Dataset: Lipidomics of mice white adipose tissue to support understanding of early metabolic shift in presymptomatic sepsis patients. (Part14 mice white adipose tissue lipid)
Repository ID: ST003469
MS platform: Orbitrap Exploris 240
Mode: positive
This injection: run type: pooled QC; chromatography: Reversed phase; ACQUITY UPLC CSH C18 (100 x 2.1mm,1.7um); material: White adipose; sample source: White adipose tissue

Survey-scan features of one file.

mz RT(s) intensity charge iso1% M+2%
429.089 131 3.5e6 1 44 26
241.074 131 1.5e6 - - -
630.173 131 1.3e6 1 53 -
717.546 131 1.2e6 1 46 -
483.225 133 8.3e5 - - -
533.280 133 7.0e5 1 40 -
597.116 133 5.1e6 1 58 44
472.363 133 1.5e6 1 31 -
408.308 133 1.1e6 - - -
201.112 133 1.1e6 - - -
528.427 133 9.1e5 - - -
228.196 134 1.6e6 - - -
431.384 134 8.1e5 - - -
476.217 135 6.0e6 1 38 23
505.087 135 4.2e6 1 53 32
375.096 135 3.1e6 1 24 -
431.159 135 1.6e6 1 33 26
490.232 135 1.2e6 - - -
459.416 135 8.8e5 - - -
479.216 135 7.5e5 - - -
285.010 135 7.1e5 - - -
575.105 135 8.4e5 - - -
359.064 135 6.3e5 - - -
673.115 136 6.3e5 1 47 45
732.188 136 1.1e6 1 69 56
746.203 136 8.8e5 1 60 59
595.137 136 8.7e5 1 55 -
568.155 137 5.0e6 1 49 31
718.172 137 3.0e6 1 73 54
561.053 137 1.6e6 1 44 43
582.172 137 1.5e6 1 44 -
521.117 137 1.3e6 - - -
545.079 137 1.1e6 1 58 -
711.070 137 9.4e5 1 58 43
522.117 137 8.9e5 - - -
658.205 137 7.8e5 1 47 31
489.056 137 7.6e5 1 52 45
445.120 139 5.4e6 - - -
494.173 139 1.6e6 1 41 26
447.118 139 1.2e6 1 32 12
477.146 139 7.3e5 1 42 32
900.499 140 6.4e5 1 80 -
463.131 141 5.2e6 1 38 -
547.083 141 2.0e6 1 45 24
732.225 141 1.1e6 - - -
760.256 141 9.5e5 - - -
733.226 141 8.4e5 - - -
761.256 141 7.6e5 1 67 47
734.223 141 6.9e5 1 37 -
704.193 142 8.7e6 1 63 49
480.157 142 4.4e6 1 38 24
424.415 142 1.8e6 1 31 -
669.156 142 1.4e6 1 60 42
687.166 142 1.3e6 1 59 45
630.173 142 1.1e6 1 56 31
415.037 142 1.0e6 1 35 26
466.426 143 1.8e6 1 36 -
465.127 143 1.6e6 1 35 43
943.716 143 1.1e6 1 62 18
751.375 143 7.5e5 1 38 -
449.152 144 2.0e6 1 27 -
683.387 144 1.8e6 1 35 -
214.918 144 1.7e6 - - -
764.426 144 1.2e6 1 47 -
210.110 144 1.1e6 1 13 -
371.240 144 1.1e6 1 18 -
984.609 144 1.0e6 1 86 29
387.182 144 9.6e5 1 15 -
750.374 144 9.4e5 - - -
667.410 144 8.6e5 1 42 -
319.194 144 8.4e5 - - -
232.928 144 8.1e5 - - -
451.185 144 7.4e5 1 38 -
699.360 144 7.3e5 1 41 51
255.944 144 7.1e5 - - -
758.410 144 6.2e5 1 56 -
597.116 144 5.0e6 1 55 39
579.106 144 3.0e6 1 56 33
394.217 144 1.4e6 1 24 -
969.731 144 6.9e5 1 61 19
337.167 144 6.8e5 1 20 34
655.104 145 1.8e6 1 56 48
408.308 145 1.6e6 1 32 -
711.070 145 1.3e6 - - -
750.107 145 1.2e6 1 56 59
712.071 145 1.0e6 1 73 33
695.096 145 8.7e5 1 60 47
221.175 145 6.9e5 - - -
299.062 146 3.8e6 - - -
718.172 146 2.7e6 1 58 47
357.049 146 2.5e6 1 30 16
424.282 146 1.6e6 1 20 -
281.051 146 1.0e6 1 26 16
241.074 146 1.0e6 - - -
250.178 146 8.6e5 - - -
297.082 146 4.1e6 - - -
746.203 146 1.4e6 - - -
747.204 146 1.2e6 1 61 24
228.196 146 1.1e6 - - -
359.028 146 9.8e5 1 37 -
732.188 146 9.4e5 1 73 51
489.146 146 9.2e5 - - -
298.082 146 8.7e5 - - -
300.061 146 8.6e5 - - -
582.207 147 8.0e6 1 48 35
596.223 147 3.4e6 1 50 35
559.131 147 1.6e6 1 57 43
575.106 147 1.5e6 1 43 35
610.238 147 8.3e5 1 39 35
459.416 147 7.8e5 1 26 -
431.384 147 7.1e5 - - -
484.436 148 1.3e6 1 33 -
704.193 150 4.5e6 1 62 47
732.224 150 6.5e5 - - -
642.174 153 1.3e6 1 61 39
614.143 153 6.8e6 1 54 40
597.116 153 5.0e6 1 54 39
534.356 153 8.1e5 1 30 -
469.081 155 5.3e6 1 36 25
464.126 155 5.0e6 1 42 26
485.055 155 1.7e6 1 40 29
429.089 156 7.2e6 1 41 22
547.402 156 1.8e6 1 36 9
474.313 156 9.5e5 1 36 -
431.068 157 1.1e6 1 35 23
461.115 159 9.6e5 1 40 20
519.139 159 5.0e6 1 50 32
410.399 159 2.2e6 1 26 4
706.192 159 1.2e6 1 46 21
690.141 161 3.8e6 1 62 46
328.321 161 1.1e6 1 23 -
456.405 163 1.2e6 1 30 6
530.376 164 8.4e5 1 37 -
614.179 165 1.3e6 1 56 41
499.376 166 8.1e5 1 39 8
582.208 167 3.7e6 1 51 34
575.106 168 1.0e6 1 48 41
357.049 168 7.5e5 1 25 16
519.139 169 4.6e6 1 48 30
559.132 169 1.3e6 1 49 33
224.128 170 8.7e5 - - -
614.143 171 2.5e6 1 53 40
597.116 171 6.6e5 1 47 38
764.159 172 1.1e6 1 73 -
688.162 172 1.9e6 - - -
684.258 173 6.1e6 1 58 37
651.123 174 7.3e6 - - -
642.209 174 4.8e6 - - -
248.059 174 3.9e6 - - -
672.241 175 8.7e6 - - -
268.978 175 8.0e6 - - -
359.028 175 6.5e6 - - -
227.022 175 6.2e6 - - -
207.033 175 5.8e6 - - -
308.025 175 3.5e6 - - -
226.042 175 3.3e6 - - -
229.001 175 3.2e6 - - -
281.052 176 6.5e6 - - -
577.125 176 5.6e6 1 56 -
655.206 176 5.6e6 - - -
449.114 176 4.9e6 - - -
315.093 176 4.6e6 - - -
358.068 176 6.0e6 - - -
300.061 176 5.2e6 - - -
375.095 177 6.1e6 - - -
227.449 177 4.1e6 - - -
673.241 177 3.8e6 - - -
652.123 178 4.3e6 - - -
643.211 180 2.8e6 - - -
766.158 180 2.6e6 - - -
747.592 181 7.7e6 1 52 -
765.161 181 2.7e6 - - -
729.123 181 1.3e6 - - -
579.105 181 3.2e6 - - -
763.566 181 2.6e6 - - -
443.268 181 2.6e6 - - -
411.243 181 9.0e5 - - -
240.096 181 7.6e5 - - -
214.918 182 3.1e6 - - -
580.106 182 2.1e6 - - -
515.329 182 2.1e6 1 34 -
588.418 182 1.6e6 - - -
232.928 182 1.5e6 - - -
255.944 182 1.2e6 - - -
716.429 182 7.5e5 - - -
704.190 183 2.1e6 1 62 48
506.191 183 1.4e6 - - -
599.114 183 1.3e6 - - -
618.141 183 1.3e6 - - -
581.104 183 1.3e6 - - -
385.117 183 1.1e6 - - -
371.240 183 9.4e5 - - -
548.372 183 7.1e5 - - -
840.158 183 8.8e5 - - -
642.174 183 7.5e5 - - -
282.905 183 7.1e5 - - -
692.138 183 6.4e5 - - -
854.211 184 9.7e5 - - -
856.209 184 7.3e5 1 61 -
684.258 185 1.8e6 - - -
